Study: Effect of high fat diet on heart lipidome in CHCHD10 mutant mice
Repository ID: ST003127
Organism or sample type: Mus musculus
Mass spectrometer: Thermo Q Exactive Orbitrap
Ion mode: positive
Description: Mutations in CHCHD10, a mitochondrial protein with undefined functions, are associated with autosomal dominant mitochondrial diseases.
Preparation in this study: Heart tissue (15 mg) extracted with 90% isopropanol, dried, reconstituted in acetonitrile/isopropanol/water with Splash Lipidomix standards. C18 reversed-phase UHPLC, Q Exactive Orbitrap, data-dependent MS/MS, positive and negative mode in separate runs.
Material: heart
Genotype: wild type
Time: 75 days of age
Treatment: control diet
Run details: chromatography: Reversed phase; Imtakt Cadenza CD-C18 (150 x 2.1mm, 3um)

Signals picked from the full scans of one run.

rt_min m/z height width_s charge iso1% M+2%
1.98 453.9587 4.3e5 6 - - -
1.98 322.0543 4.0e5 8 - - -
1.98 404.0872 4.0e5 6 - - -
1.98 529.8720 3.8e5 5 - - -
1.98 622.9376 3.8e5 5 - - -
1.98 420.0606 3.7e5 5 - - -
1.98 525.0427 3.6e5 5 - - -
1.98 638.9112 3.4e5 5 - - -
1.98 545.0750 3.4e5 3 - - -
1.98 908.9251 3.4e5 5 - - -
1.98 674.0098 3.3e5 6 - - -
1.98 805.8923 3.3e5 5 - - -
1.98 886.9431 3.2e5 6 - - -
1.98 426.0690 3.2e5 6 - - -
1.98 253.0319 3.2e5 5 - - -
1.98 652.8880 3.1e5 3 - - -
1.98 279.1909 3.0e5 7 - - -
1.98 785.9081 2.9e5 6 - - -
1.98 795.0562 2.9e5 3 - - -
1.98 605.0134 2.8e5 6 - - -
1.98 626.9951 2.8e5 6 - - -
1.98 614.9331 2.8e5 3 - - -
1.98 725.9707 2.8e5 3 - - -
1.98 739.9460 2.8e5 5 - - -
1.98 454.0398 2.7e5 5 - - -
1.98 321.2015 2.7e5 6 - - -
1.98 479.1389 2.7e5 8 - - -
1.98 924.8986 2.7e5 3 - - -
1.98 789.9184 2.6e5 6 - - -
1.98 344.9992 2.6e5 6 - - -
1.98 457.0427 2.5e5 5 - - -
1.98 589.0396 2.5e5 3 - - -
2.00 539.0209 3.0e6 6 1 15 26
2.00 251.0361 1.7e6 7 - - -
2.00 269.0875 1.0e6 9 - - -
2.00 501.0654 8.0e5 6 - - -
2.00 282.0481 7.3e5 9 - - -
2.00 422.1385 5.4e5 7 - - -
2.00 811.0314 5.3e5 5 - - -
2.00 376.0503 4.9e5 6 - - -
2.00 288.9918 4.8e5 6 - - -
2.00 773.0764 4.2e5 5 - - -
2.00 523.1032 3.9e5 5 - - -
2.00 266.0742 3.2e5 7 - - -
2.00 315.1421 3.1e5 6 - - -
2.00 789.0499 3.1e5 6 - - -
2.00 652.4098 2.8e5 8 - - -
2.00 284.0984 2.7e5 8 - - -
2.00 629.3133 2.7e5 7 - - -
2.02 276.1800 2.2e6 8 1 16 -
2.02 400.1570 9.6e5 9 - - -
2.02 541.2614 5.5e5 8 1 45 -
2.02 585.2873 5.1e5 8 - - -
2.02 608.3844 3.9e5 7 1 31 -
2.02 264.1426 3.3e5 8 - - -
2.04 453.2088 1.3e6 7 1 18 -
2.04 497.2350 1.0e6 6 1 25 -
2.04 564.3580 6.3e5 8 1 24 -
2.04 269.1003 4.3e5 8 - - -
2.06 365.1566 1.7e6 7 1 17 6
2.06 409.1826 1.5e6 7 1 15 -
2.06 432.2802 1.4e6 8 1 21 -
2.06 476.3058 1.2e6 8 1 23 -
2.06 520.3321 9.4e5 8 1 25 -
2.06 302.1956 6.3e5 9 1 13 -
2.06 371.2270 3.6e5 7 - - -
2.06 575.1240 2.7e5 7 - - -
2.06 415.2529 2.5e5 7 - - -
2.08 388.2533 1.3e6 7 1 21 -
2.08 344.2273 1.2e6 7 1 14 -
2.08 321.1304 1.1e6 7 1 11 9
2.08 277.1043 6.0e5 7 1 10 -
2.08 300.2011 5.8e5 7 - - -
2.08 283.1745 3.6e5 7 - - -
2.08 327.2007 2.6e5 7 - - -
2.10 304.2113 1.1e6 8 1 19 -
2.12 298.0963 7.5e5 8 1 12 5
2.12 361.1386 5.4e5 11 1 19 -
2.12 258.0734 4.8e5 8 1 11 -
2.20 602.3738 3.9e5 8 1 35 -
2.22 310.2007 5.1e5 8 1 22 -
2.22 558.3477 4.4e5 7 1 24 -
2.22 514.3217 3.8e5 8 1 27 -
2.24 470.2955 3.2e5 8 1 25 -
2.30 615.4028 2.8e5 8 1 41 -
2.32 586.3790 3.2e5 7 1 36 -
2.32 345.1306 2.8e5 16 1 17 -
2.34 332.2426 6.2e5 11 1 20 -
2.34 542.3530 3.6e5 7 1 29 -
2.34 498.3267 3.3e5 6 1 23 -
2.36 315.1334 2.6e5 26 1 28 -
2.40 415.2008 7.2e5 14 1 29 7
2.46 399.1439 8.3e5 59 1 15 -
2.54 358.2586 3.4e5 10 1 22 -
2.58 282.1462 5.3e5 10 1 14 8
2.68 369.2033 2.7e5 10 1 24 6
2.76 478.1968 5.4e5 16 1 33 -
2.78 384.2739 4.2e5 9 1 25 -
2.80 360.2739 1.0e6 10 1 21 3
2.92 266.1515 3.3e5 11 1 16 7
